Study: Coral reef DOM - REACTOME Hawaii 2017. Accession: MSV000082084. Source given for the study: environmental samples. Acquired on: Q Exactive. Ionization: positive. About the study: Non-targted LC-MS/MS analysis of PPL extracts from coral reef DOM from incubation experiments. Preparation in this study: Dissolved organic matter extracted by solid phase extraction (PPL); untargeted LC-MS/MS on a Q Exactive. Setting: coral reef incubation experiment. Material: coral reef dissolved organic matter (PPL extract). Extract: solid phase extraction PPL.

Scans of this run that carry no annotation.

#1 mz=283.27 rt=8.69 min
* {81.0701, 193}
* {84.0808, 958}
* {95.0855, 437}
* {101.1074, 260}
* {107.0853, 183}
* {109.1013, 316}
* {155.0853, 209}
* {207.1176, 191}
* {214.2163, 456}
* {225.1275, 253}
* {240.2321, 6362}
* {254.2477, 10000}
* {265.1808, 174}
* {283.2741, 4011}

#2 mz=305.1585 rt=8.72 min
* {111.0076, 294}
* {129.0182, 10000}
* {139.0026, 1060}
* {147.0289, 406}
* {157.0133, 1958}
* {185.0809, 4055}
* {203.0913, 188}
* {213.0753, 130}
* {287.1635, 102}
* {287.2002, 146}

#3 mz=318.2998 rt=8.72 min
* {84.0811, 91}
* {88.0757, 881}
* {91.0543, 436}
* {102.0914, 728}
* {109.1014, 86}
* {127.1118, 125}
* {183.1744, 1271}
* {256.2633, 5469}
* {300.2921, 397}
* {318.3032, 10000}

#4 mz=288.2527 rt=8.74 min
* {85.1013, 812}
* {88.0757, 6085}
* {102.0550, 307}
* {106.0863, 6124}
* {116.0705, 113}
* {120.0655, 534}
* {242.2478, 3592}
* {270.2202, 113}
* {270.2433, 483}
* {270.2786, 152}
* {288.2542, 10000}

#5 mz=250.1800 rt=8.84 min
* {135.0807, 52}
* {138.0552, 413}
* {151.1120, 56}
* {176.0614, 64}
* {177.0906, 383}
* {194.1176, 4460}
* {221.1194, 70}
* {233.1537, 587}
* {250.1804, 10000}

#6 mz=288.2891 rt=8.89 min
* {85.1012, 276}
* {86.0600, 107}
* {88.0757, 1021}
* {102.0550, 1016}
* {102.0911, 200}
* {106.0862, 1859}
* {116.0706, 2700}
* {210.2212, 55}
* {242.2480, 51}
* {253.1424, 194}
* {270.2210, 142}
* {270.2448, 106}
* {270.2766, 181}
* {288.2896, 10000}

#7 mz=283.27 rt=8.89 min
* {81.0700, 169}
* {84.0808, 141}
* {93.0699, 126}
* {95.0855, 310}
* {101.1074, 293}
* {109.1012, 177}
* {121.1011, 147}
* {145.1010, 133}
* {183.1743, 179}
* {186.0074, 233}
* {195.0127, 643}
* {214.2163, 500}
* {223.0437, 240}
* {240.2322, 6396}
* {254.2477, 10000}
* {283.2740, 4038}

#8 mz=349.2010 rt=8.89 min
* {91.0542, 3579}
* {107.0853, 2391}
* {133.1013, 2576}
* {183.1173, 2773}
* {193.0856, 3044}
* {197.1323, 2688}
* {203.1071, 4124}
* {211.1483, 3203}
* {219.1024, 4058}
* {221.1176, 2622}
* {257.1536, 6978}
* {270.0368, 2296}
* {275.1628, 3650}
* {285.1852, 4521}
* {308.0511, 2482}
* {313.1786, 3503}
* {331.1903, 6968}
* {349.2018, 10000}

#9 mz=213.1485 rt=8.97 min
* {79.0544, 420}
* {81.0699, 408}
* {83.0856, 863}
* {88.0758, 572}
* {93.0698, 849}
* {95.0857, 553}
* {97.0649, 862}
* {97.1012, 2062}
* {107.0856, 653}
* {109.1011, 465}
* {111.0805, 5596}
* {121.1015, 552}
* {125.0598, 4463}
* {135.1168, 1032}
* {139.0754, 10000}
* {167.1432, 518}
* {195.1374, 759}
* {213.1445, 1637}

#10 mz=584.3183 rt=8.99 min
* {102.0549, 474}
* {155.0815, 806}
* {161.1324, 476}
* {167.0818, 1019}
* {168.0657, 493}
* {179.1432, 827}
* {185.0921, 10000}
* {213.0871, 1909}
* {231.0982, 805}
* {251.1024, 1490}
* {280.1909, 859}
* {296.1236, 3921}
* {314.1336, 735}
* {363.2269, 1494}
* {409.2316, 521}
* {455.2741, 941}
* {483.2704, 2905}
* {584.3190, 1459}

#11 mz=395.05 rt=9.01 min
* {74.9998, 3770}
* {81.0701, 108}
* {97.0648, 101}
* {97.1012, 192}
* {107.0854, 203}
* {115.0751, 254}
* {121.1011, 189}
* {125.0955, 175}
* {149.0235, 291}
* {169.0470, 106}
* {184.9458, 964}
* {202.9119, 10000}
* {209.0788, 424}
* {249.1106, 106}
* {260.9542, 210}
* {267.1213, 101}
* {354.1881, 267}

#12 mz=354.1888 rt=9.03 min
* {81.0701, 125}
* {107.0855, 105}
* {121.1007, 106}
* {173.1329, 114}
* {178.0476, 400}
* {181.0839, 122}
* {193.0474, 118}
* {225.0738, 219}
* {238.1058, 687}
* {253.0686, 423}
* {265.1418, 259}
* {267.1201, 3643}
* {298.1245, 389}
* {309.1295, 229}
* {318.2173, 111}
* {336.2676, 1307}
* {337.2012, 86}
* {354.1891, 10000}

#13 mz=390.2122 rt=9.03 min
* {83.0493, 716}
* {85.0284, 213}
* {95.0855, 155}
* {101.0597, 1331}
* {111.0440, 4810}
* {123.0806, 192}
* {129.0546, 1881}
* {141.0910, 169}
* {147.0654, 354}
* {169.0859, 1481}
* {187.0964, 9355}
* {227.1280, 1119}
* {245.1379, 704}
* {373.1858, 10000}

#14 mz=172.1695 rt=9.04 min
* {81.0700, 59}
* {83.0856, 53}
* {85.1012, 102}
* {86.0600, 65}
* {87.0441, 183}
* {88.0757, 2220}
* {95.0855, 77}
* {100.0756, 94}
* {102.0913, 1265}
* {116.1069, 306}
* {130.1226, 70}
* {172.1695, 10000}

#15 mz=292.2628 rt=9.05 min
* {93.0696, 116}
* {107.0851, 174}
* {113.0592, 126}
* {121.0647, 377}
* {121.1009, 156}
* {135.0805, 516}
* {135.1170, 222}
* {149.0961, 524}
* {149.1323, 156}
* {163.1118, 4487}
* {177.1274, 7251}
* {191.1432, 640}
* {205.1588, 170}
* {247.2055, 10000}
* {274.1826, 165}
* {274.2520, 229}
* {292.2629, 7085}

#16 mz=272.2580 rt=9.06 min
* {85.1012, 183}
* {104.0706, 2838}
* {254.2466, 89}
* {272.2592, 10000}

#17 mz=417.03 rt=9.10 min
* {97.0259, 183}
* {117.0909, 389}
* {123.0797, 91}
* {139.0730, 903}
* {155.0681, 671}
* {175.1331, 91}
* {197.1148, 252}
* {213.1098, 168}
* {217.1224, 91}
* {233.0921, 105}
* {253.1405, 239}
* {254.1490, 96}
* {255.1566, 5605}
* {289.1169, 104}
* {325.0268, 1552}
* {381.0544, 418}
* {417.0302, 10000}

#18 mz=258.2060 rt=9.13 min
* {81.0699, 1154}
* {83.0855, 862}
* {93.0697, 474}
* {95.0854, 961}
* {97.0647, 356}
* {97.1010, 668}
* {107.0854, 1004}
* {109.1010, 270}
* {111.0803, 343}
* {121.1010, 793}
* {131.0854, 310}
* {163.1479, 2573}
* {173.1323, 1014}
* {180.1744, 2834}
* {181.1584, 1166}
* {198.1850, 457}
* {208.1693, 803}
* {226.1799, 10000}

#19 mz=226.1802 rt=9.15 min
* {81.0700, 2462}
* {83.0856, 2247}
* {93.0699, 1024}
* {95.0855, 2098}
* {97.0648, 688}
* {97.1011, 1573}
* {107.0855, 1829}
* {111.0804, 768}
* {121.1012, 1704}
* {124.1121, 765}
* {138.1278, 608}
* {163.1481, 3333}
* {173.1324, 946}
* {180.1747, 7529}
* {181.1586, 1172}
* {198.1852, 945}
* {208.1694, 970}
* {226.1802, 10000}

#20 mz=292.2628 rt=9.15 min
* {83.0856, 175}
* {97.0649, 144}
* {107.0856, 131}
* {121.0647, 188}
* {121.1011, 125}
* {135.0804, 456}
* {135.1167, 159}
* {145.1013, 116}
* {149.0961, 631}
* {163.1118, 6694}
* {177.1274, 735}
* {191.1430, 1483}
* {205.1586, 102}
* {247.2055, 10000}
* {292.2630, 6304}

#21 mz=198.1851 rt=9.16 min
* {81.0702, 2090}
* {83.0856, 4111}
* {86.0602, 1431}
* {93.0701, 587}
* {95.0858, 836}
* {97.0652, 1282}
* {97.1011, 2737}
* {100.0756, 676}
* {107.0856, 1567}
* {109.1014, 492}
* {111.0807, 621}
* {114.0916, 733}
* {121.1014, 1372}
* {125.0960, 609}
* {163.1483, 4448}
* {180.1754, 837}
* {181.1584, 2620}
* {198.1855, 10000}

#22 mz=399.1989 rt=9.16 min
* {85.1010, 57}
* {101.0598, 54}
* {111.0437, 57}
* {129.0546, 94}
* {133.1008, 51}
* {151.0001, 61}
* {181.0837, 179}
* {207.0628, 341}
* {211.0580, 229}
* {225.0736, 280}
* {226.2166, 2661}
* {253.0684, 235}
* {271.0785, 147}
* {281.1353, 822}
* {283.1142, 386}
* {327.1411, 4363}
* {343.1364, 105}
* {399.1987, 10000}

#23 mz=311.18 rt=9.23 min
* {83.0492, 295}
* {111.0440, 390}
* {111.0803, 113}
* {125.0595, 102}
* {141.0909, 143}
* {153.0546, 888}
* {163.1123, 145}
* {181.0496, 483}
* {181.1225, 297}
* {191.1063, 505}
* {209.1172, 10000}
* {219.1015, 143}
* {237.1120, 8028}
* {255.1224, 1559}
* {293.1743, 738}

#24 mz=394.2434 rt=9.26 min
* {111.0075, 211}
* {129.0181, 10000}
* {139.0024, 252}
* {147.0288, 271}
* {157.0132, 744}
* {185.0808, 9224}
* {203.0913, 1525}
* {213.0759, 138}
* {229.1433, 192}
* {231.0860, 132}
* {259.1537, 1636}
* {305.1585, 261}

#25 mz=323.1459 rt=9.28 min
* {81.0701, 66}
* {97.1012, 84}
* {125.0962, 69}
* {193.0132, 6465}
* {211.0238, 200}
* {251.1251, 1025}
* {305.1952, 173}
* {323.1462, 10000}

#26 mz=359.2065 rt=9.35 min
* {111.0076, 271}
* {129.0182, 10000}
* {139.0027, 906}
* {147.0288, 430}
* {157.0133, 2307}
* {175.0242, 133}
* {183.0652, 2021}
* {185.0809, 5527}
* {203.0913, 164}
* {213.0755, 260}
* {231.0865, 237}
* {257.1382, 693}
* {259.1535, 279}
* {359.2114, 732}

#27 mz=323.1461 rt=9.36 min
* {193.0130, 189}
* {193.0843, 52}
* {251.1253, 1825}
* {305.1920, 90}
* {323.1464, 10000}

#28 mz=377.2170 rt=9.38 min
* {111.0076, 260}
* {129.0182, 10000}
* {139.0025, 601}
* {157.0132, 1393}
* {183.0653, 325}
* {185.0808, 5405}
* {203.0912, 201}
* {211.0601, 102}
* {213.0758, 244}
* {257.1377, 179}
* {259.1537, 354}
* {341.1962, 481}

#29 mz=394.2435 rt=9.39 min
* {111.0076, 254}
* {129.0182, 10000}
* {139.0025, 511}
* {157.0132, 1372}
* {183.0652, 407}
* {185.0808, 7793}
* {203.0912, 315}
* {211.0603, 110}
* {213.0757, 326}
* {257.1381, 391}
* {259.1537, 1471}
* {267.1224, 114}
* {303.1435, 110}
* {341.1960, 1108}
* {359.2065, 838}

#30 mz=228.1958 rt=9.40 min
* {81.0700, 4182}
* {83.0856, 3779}
* {93.0699, 1293}
* {95.0855, 10000}
* {97.0648, 1013}
* {97.1011, 2871}
* {109.1012, 6436}
* {111.0804, 999}
* {119.0855, 1909}
* {123.1168, 872}
* {133.1012, 2200}
* {137.0961, 920}
* {147.1167, 1398}
* {151.1481, 1223}
* {175.1481, 7773}
* {193.1587, 3254}
* {211.1692, 842}
* {228.1958, 1293}

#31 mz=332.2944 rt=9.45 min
* {81.0700, 131}
* {95.0856, 151}
* {98.9840, 146}
* {109.1012, 97}
* {112.1120, 338}
* {114.1277, 2554}
* {121.1008, 188}
* {139.1116, 258}
* {154.1226, 396}
* {219.1745, 6030}
* {251.2008, 102}
* {273.1848, 150}
* {314.2831, 795}
* {332.2946, 10000}

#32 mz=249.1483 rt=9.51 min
* {91.0543, 106}
* {105.0694, 66}
* {115.0755, 67}
* {119.0856, 385}
* {133.1013, 59}
* {147.0805, 1311}
* {161.0422, 88}
* {165.0910, 373}
* {175.0580, 146}
* {175.0755, 518}
* {187.1483, 99}
* {189.0734, 62}
* {189.1275, 65}
* {193.0860, 690}
* {203.1429, 75}
* {215.1076, 112}
* {231.1381, 393}
* {249.1487, 10000}

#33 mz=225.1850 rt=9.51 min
* {81.0700, 2932}
* {93.0699, 967}
* {95.0492, 2119}
* {95.0856, 4875}
* {97.0649, 925}
* {107.0856, 1148}
* {109.0649, 7114}
* {109.1013, 10000}
* {111.0805, 981}
* {123.0805, 6821}
* {123.1169, 2715}
* {133.1012, 892}
* {137.0962, 9023}
* {151.1119, 4963}
* {179.1796, 1577}
* {189.1638, 2034}
* {207.1745, 2126}
* {225.1833, 1159}

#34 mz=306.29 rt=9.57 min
* {83.0856, 134}
* {100.1121, 115}
* {111.0078, 66}
* {125.1074, 597}
* {129.0183, 2959}
* {130.0217, 1637}
* {139.0029, 97}
* {140.0057, 92}
* {157.0133, 163}
* {158.0169, 122}
* {185.0810, 582}
* {186.0844, 1140}
* {204.0952, 59}
* {207.1865, 100}
* {224.2125, 156}
* {261.2214, 86}
* {288.2678, 181}
* {306.2892, 10000}

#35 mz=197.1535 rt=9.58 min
* {79.0544, 60}
* {81.0700, 389}
* {83.0492, 279}
* {83.0856, 457}
* {85.0649, 66}
* {95.0855, 1093}
* {97.1012, 474}
* {109.0648, 436}
* {109.1012, 485}
* {123.0804, 1449}
* {123.1165, 51}
* {126.0675, 177}
* {127.0753, 1016}
* {137.0962, 51}
* {141.0910, 472}
* {151.1481, 533}
* {179.1430, 81}
* {197.1536, 10000}

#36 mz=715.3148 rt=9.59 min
* {95.0860, 165}
* {100.0393, 224}
* {196.1704, 853}
* {197.1713, 392}
* {207.0623, 195}
* {281.1363, 1159}
* {309.1314, 1003}
* {327.1411, 584}
* {337.2127, 209}
* {338.2135, 197}
* {355.2216, 212}
* {356.2271, 163}
* {367.2441, 199}
* {368.2491, 191}
* {369.1523, 10000}
* {447.3475, 191}
* {457.2744, 401}
* {697.4482, 782}

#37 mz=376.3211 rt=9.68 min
* {83.0857, 388}
* {89.0598, 329}
* {95.0855, 438}
* {107.0856, 486}
* {109.1012, 298}
* {113.1325, 355}
* {121.1012, 402}
* {126.1278, 471}
* {130.1227, 1820}
* {135.0805, 981}
* {135.1168, 1700}
* {151.0967, 414}
* {182.1177, 1285}
* {191.1795, 467}
* {233.1900, 792}
* {247.2057, 1155}
* {294.2421, 692}
* {376.3203, 10000}

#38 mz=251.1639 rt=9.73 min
* {95.0492, 124}
* {95.0855, 117}
* {117.0910, 103}
* {139.0390, 1747}
* {149.0420, 197}
* {163.0576, 262}
* {177.0735, 264}
* {177.0913, 174}
* {189.1639, 156}
* {191.0893, 133}
* {195.1017, 9390}
* {233.1541, 178}
* {251.1648, 10000}

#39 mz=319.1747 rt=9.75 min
* {101.0233, 695}
* {111.0076, 353}
* {119.0339, 258}
* {129.0182, 10000}
* {139.0026, 528}
* {143.0339, 3042}
* {157.0132, 402}
* {171.0288, 219}
* {185.0808, 5283}
* {217.1072, 326}

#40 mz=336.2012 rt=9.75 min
* {101.0233, 448}
* {111.0076, 264}
* {119.0339, 220}
* {129.0182, 10000}
* {139.0026, 451}
* {143.0339, 3635}
* {157.0132, 442}
* {171.0288, 315}
* {185.0808, 8843}
* {217.1072, 1831}
* {259.1537, 607}

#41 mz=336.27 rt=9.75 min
* {101.0233, 410}
* {111.0075, 266}
* {119.0339, 267}
* {129.0182, 10000}
* {139.0025, 393}
* {143.0339, 3811}
* {157.0132, 481}
* {171.0287, 340}
* {185.0808, 9116}
* {217.1072, 2036}
* {259.1536, 632}
* {336.2682, 2727}

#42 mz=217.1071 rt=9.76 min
* {87.0079, 233}
* {101.0234, 1163}
* {111.0076, 220}
* {119.0340, 1606}
* {129.0182, 10000}
* {131.0855, 117}
* {143.0340, 2622}
* {143.0855, 110}
* {157.1010, 224}
* {171.1171, 186}
* {175.0755, 107}
* {185.0810, 550}
* {189.1276, 115}
* {199.1114, 344}

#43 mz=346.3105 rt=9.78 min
* {83.0857, 754}
* {97.0649, 109}
* {100.1121, 10000}
* {105.0694, 103}
* {107.0854, 132}
* {121.0647, 215}
* {121.1010, 103}
* {133.0647, 142}
* {135.0803, 464}
* {135.1167, 157}
* {149.0962, 515}
* {163.1119, 3062}
* {177.1275, 1688}
* {191.1431, 845}
* {205.1592, 180}
* {247.2057, 7354}
* {328.2995, 691}
* {346.3106, 8735}

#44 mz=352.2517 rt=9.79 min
* {81.0700, 1212}
* {83.0857, 630}
* {95.0856, 1447}
* {97.1012, 489}
* {105.9958, 914}
* {109.1012, 1245}
* {123.1167, 506}
* {124.0064, 6695}
* {171.1380, 3113}
* {252.2685, 1412}
* {289.2156, 948}
* {334.2409, 10000}
* {352.2553, 2986}

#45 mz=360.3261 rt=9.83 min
* {83.0858, 125}
* {85.1014, 595}
* {100.1122, 163}
* {112.1121, 58}
* {114.0914, 82}
* {114.1278, 1636}
* {135.0806, 232}
* {149.0963, 95}
* {160.0971, 59}
* {163.1120, 296}
* {177.1276, 823}
* {191.1433, 102}
* {227.2009, 85}
* {234.1856, 189}
* {247.2057, 1078}
* {261.2216, 114}
* {342.3158, 547}
* {360.3263, 10000}

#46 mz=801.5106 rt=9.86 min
* {97.0283, 414}
* {102.0557, 359}
* {185.0936, 641}
* {196.1910, 360}
* {203.1028, 1893}
* {449.2729, 10000}
* {532.3102, 1543}
* {551.3864, 361}
* {746.3441, 486}
* {783.5021, 445}
* {801.5146, 5405}

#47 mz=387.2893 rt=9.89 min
* {81.0701, 919}
* {95.0855, 1049}
* {107.0856, 854}
* {115.0755, 946}
* {119.0856, 784}
* {133.1010, 770}
* {145.1013, 1167}
* {157.1013, 688}
* {159.1169, 1236}
* {199.1481, 1616}
* {209.1327, 1675}
* {213.1639, 1492}
* {227.1435, 1766}
* {227.1789, 990}
* {319.2417, 1949}
* {337.2525, 2034}
* {369.2792, 10000}
* {387.2878, 1943}

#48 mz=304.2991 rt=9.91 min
* {91.0541, 4824}
* {212.2372, 2871}
* {304.2990, 10000}

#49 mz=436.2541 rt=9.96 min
* {111.0076, 106}
* {115.0754, 10000}
* {129.0183, 3325}
* {139.0026, 789}
* {157.0133, 2194}
* {185.0809, 1932}
* {213.0759, 395}
* {217.0345, 594}
* {259.1540, 336}
* {273.0967, 215}
* {285.1336, 124}
* {329.1596, 101}
* {341.1964, 307}

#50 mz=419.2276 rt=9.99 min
* {115.0754, 10000}
* {129.0182, 3352}
* {139.0026, 425}
* {157.0133, 1058}
* {183.0653, 438}
* {185.0809, 1854}
* {213.0756, 144}
* {217.0343, 170}
* {257.1382, 271}
* {259.1531, 119}
* {359.2070, 197}
* {401.2172, 106}

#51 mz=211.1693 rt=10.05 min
* {81.0701, 2256}
* {83.0857, 2510}
* {85.1013, 1278}
* {95.0492, 1158}
* {95.0856, 10000}
* {97.1012, 4355}
* {99.0805, 1833}
* {109.0649, 992}
* {109.1012, 6899}
* {113.0597, 1128}
* {123.0805, 6440}
* {123.1168, 3315}
* {127.0754, 1222}
* {137.0962, 1150}
* {140.0832, 1335}
* {141.0910, 3364}
* {165.1639, 3872}
* {211.1694, 9922}

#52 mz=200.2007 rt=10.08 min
* {83.0855, 88}
* {85.1012, 52}
* {88.0756, 1672}
* {95.0854, 60}
* {97.1011, 54}
* {100.0755, 87}
* {102.0912, 1039}
* {116.1068, 330}
* {130.1225, 111}
* {200.2006, 10000}

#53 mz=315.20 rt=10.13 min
* {95.0855, 183}
* {109.1013, 162}
* {131.0856, 288}
* {145.0647, 299}
* {147.0805, 420}
* {157.0651, 180}
* {171.0806, 361}
* {173.0962, 161}
* {187.1119, 10000}
* {199.1118, 837}
* {209.1325, 225}
* {213.1276, 555}
* {227.1434, 649}
* {269.1899, 872}
* {285.0096, 273}
* {297.0457, 298}
* {297.1853, 216}
* {315.1959, 6187}

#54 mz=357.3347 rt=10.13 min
* {75.0263, 83}
* {91.0574, 3154}
* {93.0368, 79}
* {95.0855, 50}
* {114.0734, 92}
* {296.2943, 59}
* {324.9863, 621}
* {341.0179, 275}
* {342.9975, 984}
* {357.3348, 10000}

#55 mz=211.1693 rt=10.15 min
* {79.0544, 684}
* {81.0700, 4478}
* {83.0857, 2590}
* {85.0649, 1597}
* {85.1013, 1877}
* {95.0492, 1016}
* {95.0855, 4014}
* {97.1012, 1472}
* {109.0649, 4470}
* {109.1012, 5923}
* {111.1168, 689}
* {113.0597, 843}
* {123.0805, 1567}
* {123.1169, 3369}
* {126.0676, 618}
* {127.0754, 10000}
* {165.1639, 3926}
* {211.1694, 9717}

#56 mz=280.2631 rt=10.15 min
* {81.0701, 8770}
* {83.0857, 4678}
* {93.0699, 2534}
* {95.0856, 10000}
* {97.1013, 3518}
* {107.0855, 2483}
* {109.1012, 6260}
* {119.0856, 2673}
* {121.1013, 2686}
* {123.1169, 3330}
* {133.1012, 3696}
* {135.1169, 2161}
* {147.1169, 2688}
* {149.1327, 2021}
* {161.1326, 2294}
* {245.2264, 6675}
* {263.2368, 6509}
* {280.2627, 4287}

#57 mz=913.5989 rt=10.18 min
* {237.1209, 160}
* {350.2057, 158}
* {449.2737, 10000}
* {475.2440, 174}
* {532.3107, 1409}
* {895.5894, 345}
* {913.5997, 3535}

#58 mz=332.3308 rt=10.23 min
* {91.0543, 3762}
* {119.0857, 70}
* {240.2687, 2280}
* {314.2848, 55}
* {332.3310, 10000}

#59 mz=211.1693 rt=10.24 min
* {81.0700, 2964}
* {83.0857, 2212}
* {85.1013, 1483}
* {95.0855, 6226}
* {97.1012, 1895}
* {98.9842, 1666}
* {109.0649, 2028}
* {109.1013, 6519}
* {113.0598, 806}
* {123.0805, 2137}
* {123.1168, 2617}
* {127.0754, 3193}
* {137.0963, 1500}
* {141.0909, 971}
* {165.1639, 2705}
* {175.1481, 958}
* {193.1583, 823}
* {211.1694, 10000}

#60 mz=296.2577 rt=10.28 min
* {79.0544, 1680}
* {81.0701, 6338}
* {83.0857, 2360}
* {93.0699, 2827}
* {95.0855, 4170}
* {107.0856, 2317}
* {109.1012, 2825}
* {121.1012, 4814}
* {123.1168, 2927}
* {135.1169, 3240}
* {141.1274, 8296}
* {153.1274, 4458}
* {183.1380, 3928}
* {233.2264, 1519}
* {243.2106, 1537}
* {251.2369, 1576}
* {261.2212, 3159}
* {279.2315, 10000}
